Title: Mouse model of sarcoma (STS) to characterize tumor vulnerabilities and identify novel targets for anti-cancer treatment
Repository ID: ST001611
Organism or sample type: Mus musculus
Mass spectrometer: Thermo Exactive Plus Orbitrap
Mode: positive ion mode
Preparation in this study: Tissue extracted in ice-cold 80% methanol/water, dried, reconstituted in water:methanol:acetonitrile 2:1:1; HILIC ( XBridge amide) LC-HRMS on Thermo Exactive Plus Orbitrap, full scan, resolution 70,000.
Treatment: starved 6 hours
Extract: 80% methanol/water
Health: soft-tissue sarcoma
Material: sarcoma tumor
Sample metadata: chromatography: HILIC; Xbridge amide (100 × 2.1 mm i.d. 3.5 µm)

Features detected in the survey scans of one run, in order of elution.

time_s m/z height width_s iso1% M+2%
193 483.647 7.1e4 25 101 -
193 258.074 5.3e4 14 - -
193 220.130 3.4e4 5 - -
193 214.038 2.4e4 12 - -
193 220.103 1.8e4 16 - -
194 461.211 1.0e5 10 18 -
194 340.358 8.1e4 27 26 -
194 402.337 7.1e4 27 27 -
194 453.344 6.3e4 14 26 -
194 540.367 3.5e4 10 - -
194 302.120 2.0e4 11 - -
194 475.326 1.8e4 9 - -
194 207.029 1.8e4 14 - -
195 150.977 8.9e4 19 - -
195 166.951 4.6e4 19 - -
195 215.043 2.3e4 12 - -
197 388.306 4.0e5 8 23 4
197 113.035 1.9e5 12 - -
197 233.073 9.2e4 14 11 16
197 249.051 5.4e4 14 - -
197 81.034 2.5e4 14 - -
197 180.102 2.0e4 23 - -
197 117.055 1.9e4 12 - -
198 670.469 1.3e5 22 45 12
198 147.077 3.6e4 20 - -
198 119.035 3.3e4 12 - -
198 273.049 3.0e4 10 - -
198 267.134 3.0e4 14 - -
198 168.113 2.3e4 18 - -
198 647.392 2.1e4 13 45 -
199 121.072 3.4e5 14 3 -
199 111.046 3.0e4 12 - -
199 89.505 2.8e4 23 - -
201 312.217 9.1e4 12 17 -
201 203.063 2.4e4 14 - -
201 302.233 1.9e4 10 - -
202 778.538 2.5e5 36 50 -
202 854.569 2.2e5 27 54 -
202 89.394 1.7e5 8 - -
202 437.411 9.3e4 32 29 -
202 826.536 9.0e4 28 - -
202 625.410 6.3e4 22 45 -
202 812.523 6.1e4 25 51 -
202 477.297 2.1e4 25 - -
202 261.068 1.9e4 13 - -
203 161.041 2.3e4 20 - -
206 762.507 1.7e5 26 46 -
206 89.392 6.6e4 8 - -
206 512.335 2.8e4 10 - -
207 839.541 3.7e4 24 - -
207 804.475 2.5e4 24 - -
208 86.060 1.1e5 37 - -
208 150.059 6.7e4 18 - -
208 675.544 6.2e4 24 - -
208 81.045 2.7e4 28 - -
208 99.055 2.1e4 40 - -
210 92.283 6.1e4 5 - -
211 239.106 5.1e4 11 - -
211 248.168 3.1e4 10 - -
212 231.171 1.5e5 10 - -
212 92.396 1.3e5 9 - -
212 838.538 7.0e4 24 - -
212 161.092 5.5e4 14 - -
212 132.102 5.4e4 66 - -
212 827.540 5.2e4 28 - -
212 244.166 4.8e4 17 - -
212 463.426 3.3e4 24 - -
212 880.585 2.3e4 33 65 -
212 200.092 2.2e4 35 - -
212 382.259 2.1e4 10 - -
213 89.394 2.5e5 17 - -
213 701.560 2.4e5 24 49 -
213 852.551 1.2e5 22 54 -
213 89.506 9.9e4 19 - -
213 87.613 3.0e4 22 - -
213 140.002 2.9e4 13 - -
213 124.025 2.7e4 14 - -
213 676.547 2.5e4 23 - -
213 842.510 1.9e4 33 - -
215 86.839 4.5e4 10 - -
215 92.395 2.8e4 19 - -
216 159.113 3.1e5 18 9 -
216 100.076 1.7e5 18 - -
216 144.066 6.4e4 19 - -
216 201.053 5.4e4 36 - -
216 804.615 3.2e4 19 40 -
216 281.150 2.1e4 33 - -
216 172.097 1.9e4 22 - -
217 92.285 4.3e5 18 - -
217 202.108 3.8e5 10 9 -
217 130.050 2.1e5 13 - -
217 92.396 2.0e5 17 - -
217 184.097 1.6e5 10 - -
217 98.984 1.3e5 69 - -
217 92.283 1.3e5 15 - -
217 330.060 1.3e5 11 - -
217 253.119 1.2e5 13 13 -
217 155.011 1.1e5 11 - -
217 219.098 1.1e5 15 - -
217 223.108 9.1e4 11 - -
217 213.016 8.0e4 14 - -
217 90.055 8.0e4 20 - -
217 728.523 7.8e4 46 49 -
217 181.064 7.1e4 9 - -
217 311.128 5.4e4 10 - -
217 189.087 5.4e4 15 - -
217 192.050 5.3e4 10 - -
217 121.040 4.7e4 14 - -
217 280.130 4.2e4 16 - -
217 162.076 4.2e4 11 - -
217 738.508 4.1e4 28 - -
217 164.995 4.0e4 11 - -
217 274.092 3.9e4 20 - -
217 92.508 3.5e4 18 - -
217 249.029 3.5e4 18 - -
217 217.155 3.3e4 15 - -
217 742.538 3.3e4 28 48 -
217 359.104 3.3e4 20 - -
217 225.091 3.2e4 17 - -
217 292.035 3.2e4 13 - -
217 442.417 3.1e4 22 - -
217 263.139 3.0e4 15 - -
217 292.103 2.8e4 15 - -
217 206.102 2.8e4 14 - -
217 160.097 2.6e4 14 - -
217 231.080 2.4e4 14 - -
217 199.037 2.3e4 9 - -
217 146.081 2.1e4 23 - -
217 153.041 2.1e4 17 - -
217 132.066 2.0e4 33 - -
217 207.641 2.0e4 22 - -
217 201.088 1.9e4 44 - -
217 85.028 1.8e4 20 - -
218 233.150 1.7e5 15 13 -
218 203.139 1.1e5 15 - -
218 84.044 5.9e4 35 - -
218 120.081 4.7e4 18 - -
218 114.055 3.7e4 14 - -
218 153.999 3.2e4 16 - -
218 294.145 3.0e4 14 - -
218 148.061 2.5e4 22 - -
218 251.106 2.3e4 14 - -
218 113.000 2.1e4 15 - -
218 137.027 2.0e4 13 - -
218 293.081 1.9e4 17 - -
220 227.070 9.4e4 14 - -
220 118.123 7.2e4 6 - -
220 115.050 5.9e4 15 - -
220 283.129 2.9e4 15 - -
220 129.066 2.6e4 39 - -
220 289.049 2.5e4 19 - -
220 608.466 2.4e4 20 - -
220 134.027 2.0e4 40 - -
220 194.048 1.8e4 6 - -
221 86.727 1.8e5 14 - -
221 221.111 1.0e5 8 14 -
221 89.729 4.0e4 10 - -
221 202.155 3.9e4 19 - -
221 80.948 3.1e4 30 - -
222 156.042 4.7e4 80 - -
222 405.274 4.0e4 18 - -
222 120.966 2.3e4 43 - -
224 193.131 2.9e5 31 - -
224 358.259 2.4e5 11 21 -
224 375.215 1.2e5 87 - -
224 429.240 1.1e5 74 - -
224 237.137 6.5e4 31 - -
224 81.170 4.8e4 11 - -
224 413.266 4.6e4 36 29 -
224 84.172 4.3e4 8 - -
224 435.167 4.3e4 30 - -
224 96.922 3.8e4 30 - -
224 301.178 3.5e4 91 - -
224 868.525 3.3e4 19 - -
224 215.126 3.1e4 10 - -
224 157.084 3.1e4 30 - -
224 267.100 2.6e4 35 - -
224 301.141 2.1e4 29 - -
225 84.061 2.1e5 6 - -
225 689.559 1.2e5 19 48 11
225 704.524 1.1e5 24 43 -
225 166.050 3.7e4 35 - -
225 818.509 1.9e4 28 60 -
226 111.055 4.3e5 84 - -
226 792.554 3.2e5 26 51 -
226 86.727 2.4e5 9 - -
226 384.290 1.9e5 9 28 -
226 286.202 1.2e5 17 16 -
226 86.839 9.4e4 14 - -
226 339.232 8.4e4 8 25 -
226 856.583 8.2e4 33 51 -
226 144.982 7.1e4 17 - -
226 81.170 6.8e4 16 - -
226 86.726 6.6e4 5 - -
226 84.060 5.5e4 14 - -
226 814.537 2.9e4 33 - -
226 81.282 2.5e4 17 - -
226 237.124 2.5e4 14 - -
226 752.521 2.4e4 31 - -
226 246.145 2.3e4 17 - -
